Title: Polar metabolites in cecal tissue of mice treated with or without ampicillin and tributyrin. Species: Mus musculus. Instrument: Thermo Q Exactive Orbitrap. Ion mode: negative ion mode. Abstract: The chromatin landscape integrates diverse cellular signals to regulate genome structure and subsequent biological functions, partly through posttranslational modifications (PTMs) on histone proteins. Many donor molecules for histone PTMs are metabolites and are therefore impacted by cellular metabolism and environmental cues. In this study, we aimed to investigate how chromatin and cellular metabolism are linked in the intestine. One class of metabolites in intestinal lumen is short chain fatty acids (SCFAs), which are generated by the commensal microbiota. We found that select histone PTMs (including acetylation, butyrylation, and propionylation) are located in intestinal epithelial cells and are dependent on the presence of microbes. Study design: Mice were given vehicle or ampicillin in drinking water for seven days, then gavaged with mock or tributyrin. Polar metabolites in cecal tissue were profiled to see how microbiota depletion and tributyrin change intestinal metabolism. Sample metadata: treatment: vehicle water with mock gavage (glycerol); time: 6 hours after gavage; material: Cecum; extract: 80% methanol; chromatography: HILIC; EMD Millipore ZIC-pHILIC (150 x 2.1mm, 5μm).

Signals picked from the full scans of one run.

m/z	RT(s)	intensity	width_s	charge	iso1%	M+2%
141.067	168	4.8e4	9	-	-	-
198.079	168	4.6e4	20	-	-	-
162.067	168	4.2e4	22	-	-	-
135.031	168	3.7e4	21	-	-	-
628.326	168	3.7e5	11	1	33	-
759.520	168	2.9e5	12	-	-	-
461.250	168	2.6e5	7	2	45	-
624.425	168	1.8e5	11	-	-	-
470.349	168	1.7e5	9	-	-	-
533.313	168	1.5e5	14	-	-	-
441.301	168	1.4e5	12	-	-	-
678.399	168	1.4e5	11	-	-	-
535.364	168	1.0e5	12	-	-	-
757.503	168	9.8e4	9	-	-	-
141.092	170	3.3e5	7	-	-	-
173.118	170	3.0e5	9	-	-	-
185.118	170	1.5e5	11	-	-	-
435.275	170	1.3e5	5	-	-	-
351.218	170	1.1e5	12	-	-	-
287.223	170	1.0e5	11	-	-	-
211.098	170	9.7e4	9	-	-	-
215.165	170	9.0e4	7	-	-	-
344.244	170	8.6e4	11	-	-	-
335.171	170	8.3e4	12	-	-	-
274.112	170	7.8e4	5	-	-	-
315.127	170	7.5e4	11	-	-	-
153.092	170	6.8e4	5	-	-	-
257.103	170	6.5e4	9	-	-	-
125.097	170	6.1e4	7	-	-	-
144.103	170	6.1e4	7	-	-	-
315.109	170	6.0e4	9	-	-	-
308.119	170	5.7e4	7	-	-	-
349.238	170	5.5e4	7	-	-	-
262.124	170	5.1e4	9	-	-	-
319.176	170	5.1e4	7	-	-	-
171.114	170	4.6e4	7	-	-	-
592.363	170	3.7e5	9	1	34	-
552.368	170	3.7e5	9	1	23	-
586.316	170	3.3e5	9	-	-	-
551.304	170	3.2e5	9	-	-	-
692.451	170	3.0e5	7	-	-	-
594.378	170	2.7e5	9	1	41	-
596.395	170	2.7e5	9	-	-	-
606.343	170	2.6e5	9	-	-	-
582.376	170	2.3e5	11	1	55	-
614.348	170	2.2e5	7	-	-	-
552.310	170	2.1e5	9	-	-	-
459.252	170	2.0e5	9	-	-	-
519.332	170	1.7e5	12	-	-	-
650.367	170	1.6e5	7	-	-	-
444.333	170	1.6e5	9	-	-	-
697.357	170	1.6e5	9	-	-	-
650.404	170	1.6e5	7	-	-	-
449.291	170	1.5e5	9	-	-	-
493.317	170	1.5e5	9	-	-	-
535.328	170	1.5e5	9	-	-	-
616.363	170	1.4e5	9	-	-	-
462.257	170	1.4e5	11	-	-	-
531.300	170	1.3e5	11	-	-	-
497.349	170	1.2e5	7	-	-	-
459.312	170	1.2e5	9	-	-	-
460.259	170	1.2e5	7	-	-	-
511.328	170	1.1e5	7	-	-	-
664.384	170	1.1e5	9	-	-	-
491.337	170	1.0e5	9	-	-	-
463.343	170	1.0e5	14	-	-	-
461.328	170	9.7e4	12	-	-	-
451.344	170	8.9e4	7	-	-	-
652.457	170	8.5e4	16	-	-	-
631.349	170	8.0e4	9	-	-	-
543.317	170	6.5e4	11	-	-	-
175.098	171	3.9e5	7	-	-	-
241.072	171	3.8e5	7	2	25	-
185.028	171	3.7e5	7	-	-	-
405.265	171	3.6e5	9	-	-	-
325.202	171	3.5e5	11	1	25	-
215.093	171	3.5e5	7	-	-	-
280.122	171	3.4e5	7	-	-	-
436.284	171	3.1e5	9	-	-	-
243.124	171	2.9e5	7	-	-	-
204.124	171	2.9e5	5	-	-	-
282.138	171	2.8e5	7	2	31	-
185.082	171	2.6e5	7	-	-	-
285.207	171	2.6e5	7	-	-	-
255.088	171	2.5e5	7	-	-	-
227.129	171	2.5e5	7	-	-	-
131.071	171	2.5e5	7	-	-	-
216.070	171	2.4e5	5	1	17	-
225.113	171	2.3e5	7	-	-	-
168.030	171	2.3e5	9	-	-	-
331.249	171	2.3e5	7	1	25	-
68.996	171	2.3e5	7	-	-	-
228.161	171	2.3e5	5	-	-	-
359.190	171	2.1e5	7	-	-	-
249.078	171	2.1e5	7	-	-	-
127.077	171	2.0e5	7	-	-	-
275.150	171	1.9e5	7	-	-	-
87.009	171	1.9e5	49	-	-	-
217.108	171	1.8e5	7	-	-	-
214.145	171	1.8e5	5	-	-	-
199.134	171	1.8e5	16	-	-	-
201.113	171	1.7e5	14	-	-	-
172.098	171	1.7e5	7	-	-	-
159.067	171	1.7e5	23	-	-	-
173.082	171	1.7e5	9	-	-	-
316.213	171	1.7e5	5	-	-	-
328.249	171	1.5e5	5	-	-	-
110.025	171	1.5e5	7	-	-	-
72.991	171	1.5e5	7	-	-	-
203.093	171	1.5e5	7	-	-	-
187.134	171	1.4e5	7	-	-	-
259.119	171	1.3e5	11	-	-	-
289.129	171	1.3e5	7	-	-	-
157.052	171	1.3e5	30	-	-	-
229.108	171	1.3e5	7	-	-	-
199.098	171	1.2e5	7	-	-	-
314.198	171	1.2e5	7	-	-	-
342.229	171	1.2e5	12	-	-	-
155.071	171	1.2e5	9	-	-	-
241.108	171	1.2e5	7	-	-	-
219.124	171	1.2e5	5	-	-	-
207.012	171	1.2e5	5	-	-	-
283.155	171	1.2e5	7	-	-	-
291.145	171	1.2e5	7	-	-	-
201.077	171	1.2e5	9	-	-	-
341.197	171	1.1e5	7	-	-	-
271.192	171	1.1e5	5	-	-	-
202.109	171	1.1e5	9	-	-	-
227.093	171	1.1e5	5	-	-	-
183.103	171	1.0e5	9	-	-	-
315.182	171	1.0e5	7	-	-	-
187.062	171	1.0e5	9	-	-	-
213.077	171	1.0e5	7	-	-	-
61.009	171	1.0e5	7	-	-	-
200.129	171	1.0e5	7	-	-	-
245.139	171	1.0e5	9	-	-	-
213.113	171	9.7e4	9	-	-	-
152.072	171	9.3e4	7	-	-	-
347.244	171	9.2e4	7	-	-	-
241.145	171	9.0e4	9	-	-	-
205.108	171	8.9e4	7	-	-	-
255.124	171	8.6e4	12	-	-	-
303.218	171	8.5e4	7	-	-	-
233.103	171	8.1e4	9	-	-	-
79.957	171	8.1e4	5	-	-	-
375.185	171	7.9e4	5	-	-	-
99.009	171	7.8e4	12	-	-	-
353.233	171	7.8e4	14	-	-	-
162.056	171	7.3e4	5	-	-	-
301.166	171	7.1e4	7	-	-	-
245.103	171	7.1e4	7	-	-	-
257.176	171	7.0e4	7	-	-	-
183.066	171	6.9e4	7	-	-	-
211.061	171	6.5e4	7	-	-	-
269.139	171	6.4e4	12	-	-	-
371.244	171	6.4e4	7	-	-	-
206.082	171	6.2e4	9	-	-	-
229.145	171	6.2e4	7	-	-	-
367.213	171	5.8e4	7	-	-	-
238.109	171	5.5e4	12	-	-	-
140.072	171	5.5e4	9	-	-	-
231.087	171	5.5e4	7	-	-	-
269.176	171	5.3e4	7	-	-	-
241.085	171	5.3e4	7	-	-	-
357.192	171	5.1e4	7	-	-	-
111.045	171	4.9e4	11	-	-	-
200.094	171	4.8e4	16	-	-	-
373.260	171	4.6e4	9	-	-	-
289.166	171	4.5e4	7	-	-	-
287.150	171	4.3e4	7	-	-	-
433.332	171	4.0e4	9	-	-	-
167.071	171	3.9e4	16	-	-	-
214.109	171	3.8e4	7	-	-	-
466.295	172	3.9e5	7	1	36	-
565.286	172	3.8e5	7	-	-	-
664.420	172	3.3e5	7	1	62	-
544.269	172	3.0e5	5	-	-	-
483.312	172	3.0e5	7	-	-	-
497.168	172	3.0e5	9	-	-	-
489.324	172	3.0e5	7	1	52	-
450.299	172	2.8e5	7	-	-	-
636.389	172	2.8e5	7	-	-	-
499.307	172	2.7e5	9	-	-	-
592.324	172	2.6e5	5	-	-	-
617.275	172	2.5e5	5	-	-	-
482.121	172	2.5e5	9	-	-	-
492.310	172	2.4e5	9	-	-	-
608.358	172	2.4e5	9	1	58	-
468.250	172	2.4e5	7	-	-	-
457.298	172	2.4e5	9	-	-	-
496.305	172	2.3e5	9	1	51	-
551.268	172	2.3e5	7	1	49	-
445.296	172	2.2e5	9	-	-	-
461.288	172	2.1e5	7	-	-	-
537.290	172	2.0e5	9	-	-	-
495.273	172	2.0e5	5	-	-	-
562.316	172	2.0e5	7	-	-	-
552.331	172	2.0e5	7	-	-	-
552.294	172	1.9e5	5	-	-	-
567.301	172	1.9e5	5	-	-	-
518.324	172	1.9e5	7	-	-	-
457.236	172	1.9e5	9	-	-	-
461.268	172	1.9e5	11	-	-	-
517.281	172	1.8e5	7	-	-	-
598.374	172	1.6e5	9	-	-	-
563.269	172	1.6e5	7	-	-	-
554.382	172	1.5e5	7	-	-	-
517.318	172	1.5e5	9	-	-	-
465.145	172	1.4e5	7	-	-	-
521.348	172	1.4e5	11	-	-	-
622.373	172	1.4e5	7	-	-	-
548.264	172	1.4e5	5	-	-	-
578.347	172	1.2e5	7	-	-	-
520.340	172	1.2e5	9	-	-	-
578.310	172	8.7e4	9	-	-	-
448.174	172	8.4e4	7	-	-	-
443.317	172	8.0e4	9	-	-	-
636.352	172	7.9e4	5	-	-	-
534.357	172	6.0e4	7	-	-	-
409.236	173	3.0e5	9	1	19	-
91.022	173	2.6e5	11	-	-	-
114.936	173	1.7e5	12	-	-	-
127.001	173	1.1e5	7	-	-	-
170.082	173	8.9e4	16	-	-	-
199.061	173	8.2e4	9	-	-	-
186.114	173	7.4e4	14	-	-	-
435.252	173	7.2e4	9	-	-	-
226.109	173	6.5e4	7	-	-	-
269.046	173	5.8e4	7	-	-	-
78.959	173	5.7e4	11	-	-	-
143.035	173	5.2e4	23	-	-	-
119.035	173	4.4e4	14	-	-	-
285.171	173	4.3e4	5	-	-	-
520.268	174	1.7e5	7	-	-	-
701.509	174	1.5e5	29	-	-	-
546.285	174	1.4e5	7	-	-	-
676.350	174	1.1e5	5	-	-	-
530.301	174	1.0e5	7	-	-	-
116.935	175	6.4e4	29	-	-	-
96.970	175	6.0e4	80	-	-	-
72.990	177	1.6e5	41	-	-	-
66.010	177	1.4e5	7	-	-	-
150.067	177	1.2e5	36	-	-	-
130.041	177	1.2e5	13	-	-	-
131.037	177	1.2e5	7	-	-	-
60.978	177	9.0e4	7	-	-	-
122.036	177	8.6e4	9	-	-	-
69.009	177	7.9e4	7	-	-	-
144.057	177	5.5e4	9	-	-	-
149.047	177	5.1e4	7	-	-	-
146.072	177	4.6e4	11	-	-	-
103.040	177	4.1e4	33	-	-	-
697.482	177	1.1e5	115	-	-	-
681.297	177	6.5e4	114	-	-	-
443.010	177	5.2e4	15	-	-	-
840.576	177	4.0e4	15	-	-	-
865.503	177	3.9e4	59	-	-	-
101.025	179	1.6e5	125	-	-	-
156.067	179	6.2e4	20	-	-	-
136.892	179	5.5e4	22	-	-	-
112.040	179	4.0e4	18	-	-	-
801.549	179	4.7e4	59	-	-	-
776.602	179	4.6e4	9	-	-	-
458.003	179	4.5e4	13	-	-	-
844.608	179	3.8e4	26	-	-	-
169.098	180	2.1e5	40	-	-	-
135.971	180	1.1e5	25	-	-	-
227.067	180	5.5e4	36	-	-	-
123.902	180	4.7e4	24	-	-	-
528.274	181	3.9e4	20	-	-	-
834.618	181	3.4e4	61	-	-	-
84.991	182	6.8e4	42	-	-	-
146.046	182	4.5e4	22	-	-	-
273.073	182	3.8e4	62	-	-	-
729.565	183	6.0e4	75	1	30	-
166.054	184	2.9e5	18	-	-	-
116.929	184	2.6e5	20	-	-	-
128.035	184	2.1e5	29	-	-	-
134.895	184	1.5e5	25	-	-	-
193.090	184	4.1e4	16	-	-	-
873.671	184	3.7e4	84	-	-	-
170.021	186	1.8e5	51	-	-	-
61.008	186	1.3e5	5	-	-	-
72.991	186	1.2e5	9	-	-	-
71.014	186	8.0e4	16	-	-	-
117.929	186	3.6e4	44	-	-	-
779.582	186	6.2e4	114	-	-	-
162.067	188	7.2e4	9	-	-	-
56.996	188	5.1e4	68	-	-	-
198.079	188	5.0e4	5	-	-	-
119.062	188	4.2e4	9	-	-	-
753.564	188	6.8e4	84	1	51	-
97.041	190	1.7e5	24	-	-	-
133.052	190	1.5e5	7	-	-	-
131.037	190	1.2e5	9	-	-	-
122.036	190	1.1e5	9	-	-	-
134.072	190	8.1e4	7	-	-	-
172.063	190	5.5e4	7	-	-	-
175.063	190	5.5e4	9	-	-	-
189.078	190	5.3e4	7	-	-	-
177.078	190	4.6e4	7	-	-	-
161.083	190	4.1e4	9	-	-	-
160.052	190	3.3e4	7	-	-	-
447.135	190	1.2e5	27	-	-	-
780.591	190	4.7e4	64	1	49	22
76.012	193	3.5e5	42	-	-	-
128.072	193	4.4e4	147	-	-	-
61.008	195	1.4e5	11	-	-	-
103.999	195	3.9e4	60	-	-	-
68.014	197	3.4e5	11	-	-	-
102.056	197	2.8e5	86	1	6	-
91.030	197	2.5e5	16	-	-	-
66.010	197	2.2e5	7	-	-	-
69.009	197	1.5e5	7	-	-	-
150.067	197	1.3e5	26	-	-	-
77.013	197	1.1e5	42	-	-	-
183.005	197	8.0e4	16	-	-	-
139.051	197	5.1e4	24	-	-	-
94.041	197	4.7e4	7	-	-	-
72.993	197	4.5e4	13	-	-	-
75.030	197	3.6e4	38	-	-	-
135.056	197	3.4e4	13	-	-	-
788.582	197	4.3e4	64	-	-	-
122.025	199	5.1e4	82	-	-	-
856.605	199	8.7e4	135	-	-	-
853.580	199	7.5e4	112	-	-	-
61.008	201	1.5e5	5	-	-	-
91.040	201	3.5e4	38	-	-	-
775.548	201	1.2e5	71	-	-	-
715.513	201	6.3e4	71	-	-	-
769.557	201	3.6e4	66	-	-	-
93.010	202	5.7e4	15	-	-	-
868.572	203	8.1e4	77	1	49	-
777.551	203	7.8e4	77	-	-	-
790.598	203	4.0e4	66	-	-	-
840.539	203	3.4e4	64	-	-	-
91.030	204	1.8e5	7	-	-	-
153.019	204	1.6e5	13	1	8	-
60.978	204	1.5e5	13	-	-	-
131.036	204	8.7e4	7	-	-	-
114.936	206	6.3e4	9	-	-	-
258.029	206	3.5e4	16	-	-	-
763.512	206	9.5e4	64	-	-	-
721.506	206	7.5e4	66	-	-	-
756.556	206	4.1e4	73	-	-	-
61.008	208	1.5e5	11	-	-	-
105.990	208	4.0e4	15	-	-	-
61.024	208	3.4e4	16	-	-	-
556.277	208	7.2e4	26	-	-	-
794.571	208	5.2e4	108	-	-	-
807.588	208	3.6e4	66	-	-	-
554.288	208	3.4e4	48	-	-	-
128.010	210	2.3e5	9	-	-	-
60.977	210	1.5e5	13	-	-	-
701.534	210	1.2e5	70	-	-	-
739.513	210	8.9e4	66	-	-	-
871.591	210	8.0e4	55	-	-	-
866.556	210	6.2e4	70	1	48	-
736.530	210	5.5e4	112	-	-	-
511.305	210	4.2e4	24	1	23	-
728.526	210	3.7e4	72	-	-	-
137.083	212	6.0e4	53	-	-	-
111.009	212	5.0e4	6	-	-	-
555.273	212	2.0e5	28	-	-	-
453.301	212	1.2e5	39	1	36	-
727.552	212	1.1e5	117	-	-	-
553.284	212	1.1e5	42	-	-	-
845.576	212	1.0e5	71	-	-	-
717.528	212	5.6e4	79	-	-	-
770.515	212	4.5e4	57	-	-	-
211.084	213	5.9e4	53	-	-	-
509.289	214	7.9e4	28	1	27	-
93.009	215	6.0e4	9	-	-	-
95.986	215	4.8e4	101	-	-	-
822.578	216	1.0e5	115	-	-	-
741.528	216	7.4e4	68	-	-	-
202.054	217	2.6e5	15	1	12	-
349.002	217	1.4e5	22	-	-	-
507.273	219	6.0e4	28	1	30	-
736.492	219	5.1e4	62	1	63	-
148.052	221	1.9e5	33	-	-	-
95.025	221	1.6e5	22	-	-	-
108.020	221	1.4e5	24	-	-	-
199.043	221	8.7e4	17	-	-	-
93.010	221	8.6e4	7	-	-	-
189.078	221	6.4e4	17	-	-	-
174.078	221	6.1e4	7	-	-	-
213.089	221	6.0e4	9	-	-	-
158.047	221	5.5e4	7	-	-	-
160.063	221	5.2e4	6	-	-	-
127.051	221	5.0e4	124	-	-	-
115.015	221	5.0e4	15	-	-	-
173.047	221	4.8e4	20	-	-	-
225.089	221	4.7e4	13	-	-	-
110.044	221	4.7e4	15	-	-	-
94.041	221	4.6e4	9	-	-	-
60.931	221	4.5e4	31	-	-	-
184.063	221	4.4e4	7	-	-	-
158.072	221	4.3e4	7	-	-	-
84.020	221	4.2e4	40	-	-	-
